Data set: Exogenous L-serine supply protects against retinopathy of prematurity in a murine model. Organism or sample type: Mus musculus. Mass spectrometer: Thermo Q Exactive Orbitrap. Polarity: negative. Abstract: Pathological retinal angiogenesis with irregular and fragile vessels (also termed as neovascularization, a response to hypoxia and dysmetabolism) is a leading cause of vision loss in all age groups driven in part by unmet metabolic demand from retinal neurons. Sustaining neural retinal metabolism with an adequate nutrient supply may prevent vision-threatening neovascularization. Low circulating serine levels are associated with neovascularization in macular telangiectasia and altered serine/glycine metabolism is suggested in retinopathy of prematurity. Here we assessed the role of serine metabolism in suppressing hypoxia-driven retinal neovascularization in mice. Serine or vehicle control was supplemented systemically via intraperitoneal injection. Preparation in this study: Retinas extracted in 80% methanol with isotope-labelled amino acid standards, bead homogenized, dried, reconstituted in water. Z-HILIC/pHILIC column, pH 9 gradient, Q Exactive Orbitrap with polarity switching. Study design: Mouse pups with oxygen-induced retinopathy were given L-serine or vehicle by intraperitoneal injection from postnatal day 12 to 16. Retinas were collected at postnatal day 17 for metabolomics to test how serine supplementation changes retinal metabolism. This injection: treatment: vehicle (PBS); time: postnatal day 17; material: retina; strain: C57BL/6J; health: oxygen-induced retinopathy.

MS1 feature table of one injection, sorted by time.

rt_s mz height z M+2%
118 139.006 1.8e4 - -
120 128.034 1.6e4 - -
120 69.903 1.3e4 - -
120 233.983 1.2e4 - -
121 87.044 1.7e4 - -
124 194.867 3.0e4 - -
124 141.029 1.2e4 - -
125 208.083 1.2e4 - -
126 84.554 3.0e4 - -
126 311.294 2.4e4 - -
126 299.147 2.1e4 - -
126 85.039 1.8e4 - -
126 93.019 1.8e4 - -
126 180.040 1.6e4 - -
126 574.202 1.5e4 - -
126 204.933 1.5e4 - -
126 204.051 1.4e4 - -
126 117.927 1.3e4 - -
126 255.158 1.2e4 - -
126 182.056 1.2e4 - -
128 94.962 3.3e4 - -
129 120.032 1.2e4 - -
130 83.043 1.5e4 - -
130 85.003 1.4e4 - -
130 309.152 1.2e4 - -
133 217.091 2.2e4 - -
133 205.866 2.2e4 - -
133 209.057 1.5e4 - -
133 221.103 1.5e4 - -
133 273.109 1.5e4 - -
133 211.097 1.4e4 - -
133 91.013 1.3e4 - -
133 163.050 1.2e4 - -
134 107.055 4.8e4 - -
134 94.996 2.8e4 - -
134 102.008 1.3e4 - -
134 683.399 1.2e4 - -
136 88.473 1.7e4 - -
136 121.028 1.5e4 - -
136 78.370 1.5e4 - -
